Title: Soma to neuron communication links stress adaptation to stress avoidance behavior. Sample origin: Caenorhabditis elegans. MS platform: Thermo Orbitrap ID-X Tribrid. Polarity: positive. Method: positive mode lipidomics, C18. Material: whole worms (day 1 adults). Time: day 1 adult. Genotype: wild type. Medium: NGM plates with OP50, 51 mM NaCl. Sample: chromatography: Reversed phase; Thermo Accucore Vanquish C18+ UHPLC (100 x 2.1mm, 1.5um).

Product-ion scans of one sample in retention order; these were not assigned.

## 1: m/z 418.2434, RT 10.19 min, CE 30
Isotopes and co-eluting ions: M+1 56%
dominant: 245.1781, 248.9964, 122.9715, 187.9334

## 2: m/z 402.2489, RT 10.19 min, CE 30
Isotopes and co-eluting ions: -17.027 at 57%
dominant: 79.4574, 305.7778, 119.9086, 307.7581

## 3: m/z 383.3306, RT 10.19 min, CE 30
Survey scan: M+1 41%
dominant: 383.3302, 278.5119, 149.6807, 98.5308, 65.6864, 50.1124, 66.7381

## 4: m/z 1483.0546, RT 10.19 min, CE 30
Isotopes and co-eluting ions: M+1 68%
dominant: 184.0729, 150.0766
intermediate: 1086.0514, 150.8823

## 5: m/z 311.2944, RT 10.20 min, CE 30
dominant: 120.4355, 135.2819, 250.8229, 75.6428, 58.5935, 59.4032, 76.2004

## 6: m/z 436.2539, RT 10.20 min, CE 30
dominant: 303.8829, 245.7395, 286.2548, 276.1420, 365.8097, 321.6855, 137.8622, 60.9944, 84.9716, 232.9139, 182.1947, 70.9809, 292.0226, 130.8773, 127.9368, 127.9810, 134.0634, 161.8361, 106.9302, 166.0101, 88.9876, 131.1031, 155.8121, 53.0008, 126.0165

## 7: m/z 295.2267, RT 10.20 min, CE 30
dominant: 61.7891, 202.6570, 158.2112

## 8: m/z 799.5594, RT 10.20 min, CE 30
dominant: 184.0730, 185.0769, 186.0781
intermediate: 187.0812, 86.0964, 633.4801, 87.0989, 423.9114

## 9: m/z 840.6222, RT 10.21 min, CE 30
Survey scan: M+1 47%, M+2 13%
dominant: 184.0732
minor: 232.0165, 385.4382

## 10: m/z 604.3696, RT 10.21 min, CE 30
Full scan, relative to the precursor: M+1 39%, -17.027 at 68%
dominant: 427.2510, 78.9656, 283.8078, 166.0262

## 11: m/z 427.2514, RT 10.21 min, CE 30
dominant: 427.2511, 96.3502, 63.6512, 68.9697, 78.5685, 147.5892, 87.4813, 98.1888, 141.2704, 50.1482, 64.6358

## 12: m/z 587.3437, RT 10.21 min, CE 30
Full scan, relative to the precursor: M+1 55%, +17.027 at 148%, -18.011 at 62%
dominant: 149.7784, 168.6028, 116.8691, 152.5683, 63.3141, 158.6900
